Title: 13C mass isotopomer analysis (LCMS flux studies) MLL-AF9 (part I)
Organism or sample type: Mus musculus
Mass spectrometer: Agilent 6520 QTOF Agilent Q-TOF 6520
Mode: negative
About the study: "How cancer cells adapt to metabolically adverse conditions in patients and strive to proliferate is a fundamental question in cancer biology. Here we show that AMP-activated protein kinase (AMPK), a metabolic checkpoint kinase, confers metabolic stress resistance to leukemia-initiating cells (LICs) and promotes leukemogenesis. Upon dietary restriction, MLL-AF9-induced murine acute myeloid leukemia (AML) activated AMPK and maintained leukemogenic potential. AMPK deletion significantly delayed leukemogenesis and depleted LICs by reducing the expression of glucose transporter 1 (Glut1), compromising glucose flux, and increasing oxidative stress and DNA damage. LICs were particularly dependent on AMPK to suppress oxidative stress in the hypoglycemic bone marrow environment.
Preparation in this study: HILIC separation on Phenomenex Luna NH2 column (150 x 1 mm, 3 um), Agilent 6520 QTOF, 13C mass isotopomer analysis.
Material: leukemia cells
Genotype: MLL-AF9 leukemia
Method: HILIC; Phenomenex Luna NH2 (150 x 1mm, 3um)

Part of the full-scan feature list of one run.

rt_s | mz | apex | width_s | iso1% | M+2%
132 | 955.972 | 3.9e4 | 15 | 20 | 35
133 | 473.383 | 2.5e4 | 12 | 29 | 10
134 | 737.338 | 6.3e3 | 17 | 61 | 68
135 | 682.590 | 1.6e5 | 16 | 48 | -
135 | 684.600 | 1.5e5 | 17 | 45 | 31
135 | 449.339 | 9.2e4 | 9 | 27 | 37
135 | 668.609 | 4.1e4 | 18 | 49 | 45
135 | 642.589 | 2.2e4 | 18 | 43 | 38
135 | 701.587 | 2.1e4 | 10 | 63 | -
135 | 660.582 | 1.7e4 | 15 | - | -
135 | 119.035 | 1.1e4 | 15 | - | -
135 | 359.116 | 8.3e3 | 16 | 35 | -
136 | 441.131 | 2.6e5 | 7 | 31 | 42
136 | 677.547 | 7.8e4 | 15 | 57 | 54
136 | 656.573 | 5.2e4 | 12 | - | -
136 | 658.581 | 4.5e4 | 14 | - | -
136 | 657.567 | 2.7e4 | 5 | - | -
136 | 233.153 | 2.5e4 | 5 | 16 | -
136 | 659.568 | 2.2e4 | 10 | - | -
136 | 635.207 | 2.1e4 | 9 | 52 | 58
136 | 321.074 | 2.0e4 | 7 | 27 | 46
136 | 635.481 | 1.8e4 | 7 | 40 | 42
136 | 641.571 | 1.2e4 | 21 | - | -
136 | 515.150 | 1.1e4 | 9 | 46 | 56
136 | 395.092 | 1.0e4 | 6 | - | -
137 | 405.154 | 1.1e5 | 9 | 32 | 12
137 | 285.097 | 2.7e4 | 10 | 28 | 10
137 | 599.230 | 2.1e4 | 10 | 46 | 21
137 | 425.302 | 2.1e4 | 16 | - | -
137 | 501.098 | 1.2e4 | 5 | 36 | 48
137 | 479.173 | 1.1e4 | 9 | 38 | -
137 | 345.116 | 7.9e3 | 8 | 33 | -
137 | 427.301 | 7.8e3 | 13 | 27 | -
137 | 453.331 | 7.6e3 | 14 | - | -
138 | 519.110 | 4.1e4 | 7 | 37 | 45
138 | 271.099 | 2.3e4 | 5 | 20 | 9
138 | 525.142 | 1.2e4 | 5 | 43 | -
138 | 271.152 | 1.1e4 | 5 | - | -
138 | 399.053 | 1.1e4 | 4 | 24 | 40
139 | 530.301 | 2.8e5 | 7 | 27 | 35
139 | 235.180 | 2.9e4 | 4 | - | -
139 | 528.288 | 2.4e4 | 6 | - | -
139 | 557.324 | 2.1e4 | 6 | - | -
139 | 506.323 | 1.6e4 | 6 | 33 | -
139 | 502.270 | 1.1e4 | 8 | 25 | -
139 | 391.287 | 8.0e3 | 5 | 26 | -
139 | 579.343 | 6.9e3 | 4 | - | -
139 | 478.295 | 6.9e3 | 6 | - | -
139 | 345.065 | 6.7e3 | 5 | - | -
140 | 554.346 | 4.0e5 | 5 | 27 | -
140 | 480.309 | 8.6e4 | 6 | 27 | 5
140 | 552.330 | 2.8e4 | 5 | 30 | -
140 | 566.381 | 2.8e4 | 6 | 32 | -
140 | 255.232 | 1.9e4 | 7 | 21 | -
140 | 526.316 | 1.5e4 | 5 | - | -
140 | 1025.637 | 1.2e4 | 6 | 67 | 54
140 | 492.345 | 8.5e3 | 7 | - | -
141 | 582.377 | 1.8e5 | 6 | 31 | 12
141 | 558.331 | 1.5e5 | 8 | 29 | 37
141 | 540.365 | 9.3e4 | 7 | 30 | -
141 | 580.362 | 7.4e4 | 7 | 31 | -
141 | 508.340 | 3.8e4 | 7 | 30 | 10
141 | 388.154 | 3.2e4 | 7 | 24 | -
141 | 542.342 | 2.5e4 | 8 | 31 | 71
141 | 1053.665 | 1.2e4 | 6 | 55 | 49
142 | 516.321 | 7.8e4 | 8 | 27 | 36
142 | 466.328 | 2.9e4 | 7 | - | -
142 | 134.046 | 6.6e3 | 8 | - | -
142 | 616.290 | 6.3e3 | 8 | 31 | 71
144 | 332.058 | 1.2e4 | 7 | 17 | 43
145 | 277.059 | 1.0e4 | 10 | - | -
145 | 782.511 | 9.5e3 | 11 | 41 | -
147 | 743.541 | 1.1e4 | 23 | 33 | -
147 | 473.279 | 6.6e3 | 8 | 38 | -
147 | 808.534 | 6.5e3 | 19 | - | -
148 | 248.972 | 4.3e4 | 36 | 4 | -
148 | 750.542 | 3.1e4 | 71 | - | -
149 | 421.225 | 1.9e4 | 6 | 22 | -
149 | 842.625 | 1.0e4 | 30 | 54 | 49
149 | 653.299 | 9.2e3 | 7 | 37 | 12
150 | 700.527 | 2.5e4 | 54 | 48 | 18
150 | 111.019 | 8.3e3 | 15 | 10 | -
151 | 321.209 | 6.5e3 | 7 | 20 | -
153 | 293.178 | 3.0e4 | 7 | 18 | -
153 | 421.306 | 1.5e4 | 15 | 29 | 37
153 | 770.479 | 7.3e3 | 16 | 43 | 51
153 | 775.457 | 7.1e3 | 7 | 51 | -
154 | 528.273 | 7.7e3 | 7 | 37 | -
155 | 865.503 | 8.5e4 | 8 | 52 | 23
155 | 445.351 | 8.1e3 | 15 | - | -
156 | 465.302 | 2.7e4 | 7 | 34 | 11
156 | 279.161 | 8.1e3 | 7 | 17 | -
158 | 265.147 | 6.5e4 | 7 | 14 | 6
158 | 339.199 | 3.2e4 | 8 | 24 | 8
158 | 841.502 | 1.6e4 | 9 | 53 | -
159 | 810.537 | 9.3e3 | 23 | 54 | 45
159 | 868.517 | 8.7e3 | 12 | 32 | -
160 | 325.183 | 5.5e4 | 7 | 20 | 7
161 | 791.487 | 6.2e4 | 9 | 51 | -
161 | 843.519 | 2.2e4 | 11 | 54 | -
162 | 429.079 | 1.7e4 | 7 | 26 | 12
163 | 311.168 | 5.9e4 | 8 | 19 | 7
163 | 817.502 | 5.7e4 | 10 | 51 | -
164 | 729.471 | 1.2e4 | 10 | 41 | -
164 | 524.277 | 9.1e3 | 8 | 33 | -
164 | 703.461 | 6.2e3 | 9 | 43 | 18
165 | 767.488 | 9.3e3 | 11 | - | -
166 | 500.277 | 3.5e4 | 8 | 29 | 15
166 | 736.471 | 1.1e4 | 33 | 47 | -
167 | 297.152 | 2.1e4 | 8 | 21 | 8
167 | 760.516 | 6.9e3 | 47 | - | -
168 | 462.297 | 6.5e4 | 10 | 26 | -
168 | 279.038 | 6.4e4 | 29 | - | -
168 | 281.036 | 2.3e4 | 28 | 22 | -
168 | 460.282 | 8.3e3 | 8 | 28 | -
169 | 717.470 | 2.2e4 | 11 | 46 | -
169 | 476.277 | 1.8e4 | 9 | 25 | -
170 | 243.061 | 3.0e4 | 30 | 18 | -
170 | 743.490 | 2.8e4 | 11 | 49 | -
170 | 494.242 | 1.2e4 | 11 | 25 | 37
171 | 436.282 | 2.8e5 | 10 | 23 | -
171 | 478.292 | 6.1e4 | 10 | 27 | -
171 | 280.041 | 8.7e3 | 31 | - | -
172 | 769.503 | 2.9e4 | 16 | 50 | -
173 | 917.598 | 9.5e3 | 9 | 51 | 28
174 | 480.308 | 3.3e5 | 12 | 26 | 5
174 | 452.277 | 1.4e5 | 11 | 23 | 5
174 | 464.313 | 8.3e4 | 12 | 27 | -
174 | 209.084 | 1.5e4 | 10 | 10 | -
174 | 538.266 | 1.4e4 | 14 | 29 | 38
174 | 450.271 | 1.1e4 | 10 | - | -
174 | 510.233 | 7.2e3 | 13 | 30 | 43
174 | 961.625 | 6.4e3 | 9 | 52 | 21
175 | 793.502 | 4.3e4 | 18 | 51 | -
176 | 819.518 | 1.5e5 | 13 | 50 | 17
178 | 438.296 | 4.8e4 | 13 | 23 | 6
178 | 327.232 | 2.0e4 | 10 | 26 | -
181 | 466.326 | 1.6e4 | 14 | - | -
181 | 329.252 | 8.9e3 | 12 | 28 | -
182 | 795.516 | 2.5e4 | 25 | 49 | -
182 | 299.258 | 7.1e3 | 13 | - | -
183 | 303.232 | 5.8e4 | 11 | 22 | -
183 | 307.263 | 2.0e4 | 11 | 23 | -
183 | 309.278 | 1.6e4 | 12 | 23 | -
183 | 305.246 | 1.0e4 | 12 | 23 | -
184 | 207.137 | 9.3e3 | 12 | - | -
186 | 281.248 | 1.9e5 | 13 | 19 | -
186 | 363.325 | 2.5e4 | 13 | 29 | -
186 | 373.294 | 1.9e4 | 16 | - | -
186 | 379.251 | 6.9e3 | 13 | 29 | -
187 | 283.263 | 6.6e5 | 13 | 19 | 2
187 | 279.232 | 4.2e4 | 13 | 21 | -
187 | 719.485 | 3.3e4 | 18 | 42 | -
187 | 311.294 | 1.3e4 | 15 | 23 | -
187 | 495.348 | 6.9e3 | 12 | - | -
188 | 297.275 | 6.8e3 | 10 | - | -
189 | 745.502 | 1.1e5 | 19 | 43 | -
189 | 269.247 | 1.3e4 | 13 | 23 | -
190 | 467.323 | 7.6e3 | 21 | - | -
191 | 255.232 | 4.8e5 | 14 | 17 | 2
192 | 253.216 | 4.0e4 | 14 | 18 | -
194 | 771.517 | 8.6e4 | 20 | 46 | -
194 | 797.533 | 2.8e4 | 24 | 51 | -
195 | 241.216 | 1.4e4 | 16 | 19 | -
196 | 555.271 | 9.1e3 | 17 | 40 | -
196 | 401.319 | 6.4e3 | 22 | 29 | -
197 | 365.341 | 3.1e4 | 18 | 29 | -
197 | 511.301 | 1.5e4 | 17 | 28 | 10
199 | 227.200 | 3.6e4 | 16 | 16 | -
199 | 509.287 | 2.9e4 | 17 | 28 | -
201 | 339.325 | 9.4e3 | 23 | 27 | -
201 | 473.383 | 7.5e3 | 36 | - | -
201 | 451.336 | 7.3e3 | 32 | 30 | -
203 | 507.271 | 9.1e3 | 17 | 32 | -
204 | 213.185 | 6.3e3 | 19 | 13 | -
204 | 278.054 | 6.2e3 | 32 | - | -
205 | 483.271 | 2.3e4 | 18 | 26 | 8
205 | 449.338 | 1.8e4 | 29 | - | -
205 | 243.159 | 1.6e4 | 20 | 18 | -
205 | 171.138 | 1.0e4 | 50 | - | -
205 | 822.557 | 1.0e4 | 57 | - | -
205 | 242.077 | 6.9e3 | 32 | - | -
207 | 726.542 | 6.6e3 | 139 | - | -
208 | 823.560 | 7.9e3 | 33 | 69 | 28
208 | 481.256 | 7.6e3 | 18 | - | -
209 | 736.508 | 1.0e4 | 33 | 54 | -
210 | 199.169 | 7.8e3 | 22 | - | -
210 | 714.474 | 6.8e3 | 24 | 38 | -
213 | 712.469 | 1.5e4 | 25 | 42 | -
218 | 739.488 | 1.4e4 | 30 | - | -
219 | 740.485 | 1.3e4 | 28 | - | -
219 | 693.470 | 9.0e3 | 19 | 37 | -
220 | 762.528 | 1.6e4 | 29 | 47 | -
221 | 738.486 | 3.2e4 | 29 | - | -
223 | 721.499 | 1.1e4 | 32 | 46 | -
227 | 788.540 | 1.5e4 | 33 | 48 | -
228 | 130.086 | 2.6e5 | 35 | 7 | 1
228 | 773.533 | 8.4e4 | 34 | 49 | 13
229 | 764.502 | 3.0e4 | 34 | - | -
229 | 766.502 | 1.3e4 | 32 | 41 | -
232 | 293.175 | 2.8e4 | 24 | 20 | -
232 | 765.504 | 1.5e4 | 34 | - | -
233 | 814.543 | 6.5e3 | 80 | 53 | -
237 | 367.357 | 9.7e3 | 33 | - | -
242 | 157.122 | 3.6e4 | 29 | 11 | -
242 | 235.179 | 6.4e3 | 92 | - | -
252 | 192.048 | 9.8e4 | 29 | 13 | -
252 | 333.090 | 8.0e4 | 28 | 20 | 7
252 | 790.519 | 1.1e4 | 71 | - | -
255 | 289.100 | 2.0e4 | 30 | 20 | 9
255 | 369.067 | 6.3e3 | 25 | 26 | 47
256 | 465.165 | 3.3e4 | 67 | - | -
260 | 466.164 | 1.2e4 | 52 | - | -
260 | 143.106 | 7.1e3 | 43 | - | -
261 | 405.154 | 6.5e4 | 71 | 32 | 13
261 | 600.233 | 8.9e3 | 78 | - | -
262 | 285.097 | 1.4e4 | 75 | - | -
264 | 525.142 | 1.1e4 | 62 | - | -
266 | 599.231 | 1.7e4 | 78 | - | -
266 | 479.173 | 6.4e3 | 78 | - | -
271 | 271.100 | 8.9e3 | 72 | 23 | -
275 | 164.070 | 6.4e4 | 26 | 11 | -
278 | 116.071 | 2.4e4 | 40 | - | -
289 | 619.288 | 8.0e3 | 38 | - | -
291 | 203.082 | 2.0e4 | 21 | 17 | -
292 | 857.518 | 4.8e4 | 39 | - | -
295 | 883.534 | 3.8e4 | 38 | 54 | -
295 | 597.303 | 1.2e4 | 39 | - | -
296 | 148.043 | 1.3e4 | 33 | - | -
297 | 858.522 | 2.3e4 | 38 | - | -
299 | 599.317 | 4.1e4 | 33 | 32 | 9
301 | 747.518 | 8.2e4 | 55 | 43 | 15
301 | 807.502 | 3.5e4 | 39 | 45 | -
305 | 833.518 | 4.7e4 | 42 | 49 | -
305 | 860.536 | 8.3e3 | 54 | - | -
308 | 179.055 | 1.4e4 | 58 | - | -
308 | 215.032 | 1.0e4 | 60 | - | -
308 | 264.057 | 6.5e3 | 30 | - | -
313 | 859.531 | 1.9e4 | 60 | - | -
313 | 571.288 | 1.2e4 | 43 | 30 | -
314 | 125.017 | 2.5e4 | 31 | 9 | -
314 | 228.080 | 1.3e4 | 31 | - | -
314 | 169.007 | 9.5e3 | 30 | 11 | 7
315 | 734.533 | 3.1e4 | 81 | 49 | -
317 | 869.554 | 6.7e3 | 51 | - | -
319 | 737.536 | 5.8e4 | 56 | 43 | -
320 | 761.580 | 2.9e4 | 54 | 49 | -
322 | 135.030 | 5.0e4 | 29 | 8 | -
323 | 687.546 | 7.3e3 | 57 | 44 | -
324 | 739.541 | 3.3e4 | 57 | - | -
324 | 843.557 | 7.1e3 | 141 | - | -
329 | 763.590 | 1.0e4 | 78 | - | -
335 | 114.055 | 6.4e4 | 41 | - | -
338 | 740.519 | 2.2e4 | 71 | - | -
340 | 742.523 | 8.6e3 | 109 | - | -
342 | 741.526 | 1.0e4 | 69 | - | -
345 | 764.554 | 1.2e4 | 76 | 48 | -
365 | 766.516 | 6.9e4 | 64 | 44 | 42
366 | 840.564 | 9.4e3 | 109 | 53 | -
366 | 716.521 | 6.7e3 | 70 | - | -
373 | 790.560 | 4.7e4 | 70 | 48 | -
383 | 135.031 | 8.2e3 | 45 | - | -
385 | 303.049 | 8.5e3 | 43 | - | -
387 | 267.072 | 7.4e4 | 46 | 15 | -
392 | 130.050 | 5.5e4 | 48 | - | -
393 | 175.042 | 1.0e4 | 303 | - | -
397 | 599.231 | 7.1e3 | 91 | - | -
398 | 792.533 | 5.5e4 | 105 | - | -
399 | 794.532 | 2.4e4 | 104 | 39 | 12
399 | 190.053 | 9.9e3 | 11 | 10 | 10
402 | 793.535 | 2.7e4 | 104 | - | -
403 | 166.017 | 1.2e4 | 14 | 9 | -
405 | 816.573 | 5.4e4 | 58 | 49 | -
410 | 855.553 | 9.5e3 | 43 | - | -
413 | 842.585 | 1.1e4 | 73 | - | -
418 | 180.065 | 2.9e4 | 45 | - | -
422 | 316.115 | 1.1e4 | 45 | - | -
426 | 881.569 | 2.7e4 | 44 | - | -
429 | 882.572 | 1.4e4 | 43 | - | -
432 | 738.546 | 2.1e4 | 48 | - | -
433 | 381.108 | 4.3e4 | 36 | 13 | -
434 | 749.079 | 1.0e4 | 16 | 24 | 35
435 | 631.138 | 9.8e3 | 24 | 20 | 20
435 | 874.095 | 6.6e3 | 16 | 28 | 43
436 | 249.020 | 3.9e4 | 22 | - | -
436 | 271.003 | 3.4e4 | 36 | - | -
436 | 499.050 | 3.2e4 | 19 | 15 | 22
436 | 624.064 | 8.8e3 | 18 | 22 | -
437 | 124.007 | 9.3e5 | 29 | 4 | 5
437 | 736.548 | 4.0e4 | 39 | 48 | -
438 | 521.032 | 1.1e4 | 24 | 17 | -
438 | 286.976 | 6.6e3 | 34 | - | -
443 | 907.583 | 8.0e3 | 43 | - | -
443 | 911.563 | 6.8e3 | 45 | - | -
444 | 886.553 | 6.7e4 | 41 | - | -
445 | 836.537 | 5.0e4 | 39 | 30 | -
445 | 809.518 | 2.1e4 | 39 | 45 | -
448 | 885.550 | 1.3e5 | 40 | - | -
448 | 835.534 | 1.1e5 | 39 | - | -
448 | 887.557 | 2.4e4 | 41 | 28 | -
448 | 909.552 | 1.2e4 | 45 | 54 | -
448 | 181.965 | 7.0e3 | 56 | - | -
452 | 242.079 | 2.8e4 | 61 | - | -
454 | 861.549 | 7.1e4 | 38 | 50 | -
455 | 292.071 | 2.4e4 | 54 | - | -
455 | 819.552 | 1.0e4 | 97 | - | -
455 | 820.547 | 9.3e3 | 73 | - | -
455 | 294.068 | 8.6e3 | 53 | - | -
455 | 806.501 | 8.4e3 | 25 | 57 | -
455 | 619.433 | 6.4e3 | 41 | 40 | -
456 | 645.449 | 6.5e3 | 41 | - | -
458 | 818.554 | 1.9e4 | 103 | - | -
458 | 863.556 | 1.1e4 | 40 | - | -
459 | 933.553 | 8.8e3 | 29 | 59 | -
462 | 775.548 | 2.4e4 | 36 | - | -
463 | 983.568 | 1.0e4 | 29 | - | -
464 | 776.563 | 1.3e4 | 119 | 37 | -
464 | 782.502 | 1.1e4 | 45 | - | -
465 | 754.534 | 8.1e3 | 71 | 41 | 23
466 | 802.575 | 1.2e4 | 153 | 56 | 57
466 | 984.572 | 6.6e3 | 29 | - | -
467 | 959.567 | 8.3e3 | 27 | - | -
468 | 300.039 | 1.7e5 | 11 | 11 | 6
468 | 752.538 | 1.6e4 | 79 | 49 | -
468 | 221.011 | 1.1e4 | 34 | 16 | -
468 | 223.018 | 7.6e3 | 33 | - | -
481 | 187.041 | 7.9e4 | 26 | - | -
481 | 626.535 | 1.1e4 | 28 | 43 | -
482 | 189.048 | 5.0e4 | 26 | 13 | 17
482 | 188.049 | 1.8e4 | 27 | - | -
483 | 186.045 | 1.8e4 | 25 | - | -
484 | 186.112 | 3.1e4 | 31 | - | -
486 | 118.050 | 2.0e4 | 38 | - | -
493 | 596.524 | 8.2e3 | 83 | - | -
497 | 572.481 | 2.4e5 | 81 | 38 | 38
500 | 732.481 | 1.1e4 | 84 | 51 | -
503 | 759.500 | 8.2e3 | 94 | 33 | -
508 | 758.497 | 1.8e4 | 93 | - | -
510 | 784.512 | 6.4e3 | 98 | 49 | -
514 | 524.297 | 5.7e4 | 17 | 29 | 6
518 | 205.017 | 8.0e3 | 41 | - | -
519 | 203.019 | 2.1e4 | 45 | - | -
519 | 109.040 | 8.1e3 | 38 | - | -
520 | 146.063 | 6.2e4 | 37 | 13 | -
520 | 738.509 | 1.3e4 | 189 | - | -
523 | 145.061 | 1.0e6 | 37 | - | -
523 | 127.050 | 9.0e4 | 36 | - | -
523 | 764.525 | 7.1e3 | 175 | - | -
524 | 313.112 | 8.1e3 | 28 | - | -
526 | 746.512 | 7.8e3 | 178 | - | -
527 | 128.035 | 1.1e5 | 62 | - | -
535 | 778.553 | 1.5e4 | 145 | - | -
535 | 129.038 | 8.2e3 | 61 | - | -
536 | 218.102 | 1.7e4 | 57 | - | -
539 | 496.267 | 7.0e3 | 18 | 26 | 7
543 | 780.547 | 7.2e3 | 159 | - | -
557 | 779.556 | 7.1e3 | 142 | - | -
562 | 838.397 | 1.1e4 | 79 | 46 | 17
563 | 131.045 | 1.5e5 | 26 | - | -
563 | 113.035 | 3.1e4 | 27 | - | -
563 | 114.020 | 2.1e4 | 26 | 7 | -
565 | 189.003 | 7.4e3 | 25 | 7 | 38
566 | 132.048 | 9.0e3 | 27 | - | -
571 | 834.529 | 8.7e3 | 116 | - | -
578 | 192.032 | 2.4e4 | 58 | - | -
581 | 146.046 | 8.8e3 | 45 | - | -
584 | 154.061 | 2.8e4 | 38 | - | -
586 | 203.066 | 9.9e3 | 72 | - | -
587 | 521.107 | 8.8e3 | 142 | - | -
590 | 635.209 | 8.0e3 | 350 | - | -
593 | 519.109 | 1.8e4 | 144 | - | -
594 | 217.082 | 1.4e4 | 69 | - | -
594 | 350.108 | 7.8e3 | 91 | 23 | -
596 | 187.071 | 1.8e4 | 77 | 10 | -
599 | 173.056 | 7.1e3 | 79 | - | -
606 | 272.006 | 9.1e3 | 24 | - | -
606 | 140.011 | 6.9e3 | 19 | - | -
606 | 367.242 | 6.5e3 | 108 | - | -
608 | 214.047 | 9.6e4 | 23 | 7 | 2
608 | 576.495 | 2.9e4 | 114 | - | -
615 | 520.110 | 7.2e3 | 137 | - | -
618 | 443.129 | 1.8e4 | 272 | - | -
619 | 714.507 | 8.0e3 | 143 | - | -
629 | 442.133 | 1.2e4 | 274 | - | -
630 | 577.498 | 1.0e4 | 115 | - | -
630 | 325.032 | 9.9e3 | 149 | 23 | -
630 | 249.031 | 6.3e3 | 58 | - | -
631 | 247.040 | 1.2e4 | 195 | - | -
644 | 135.029 | 1.9e4 | 72 | - | -
657 | 245.042 | 2.2e4 | 23 | 9 | -
670 | 268.799 | 8.0e3 | 40 | - | -
673 | 141.016 | 3.8e4 | 52 | - | -
675 | 380.255 | 8.6e3 | 12 | 24 | 9
678 | 59.014 | 1.0e4 | 52 | - | -
682 | 151.025 | 7.8e4 | 28 | - | -
687 | 258.920 | 1.3e4 | 132 | - | -
696 | 245.042 | 9.2e4 | 9 | 8 | -
696 | 191.067 | 7.6e3 | 9 | - | -
699 | 233.077 | 6.3e3 | 9 | 14 | -
700 | 195.050 | 6.2e4 | 9 | 7 | 2
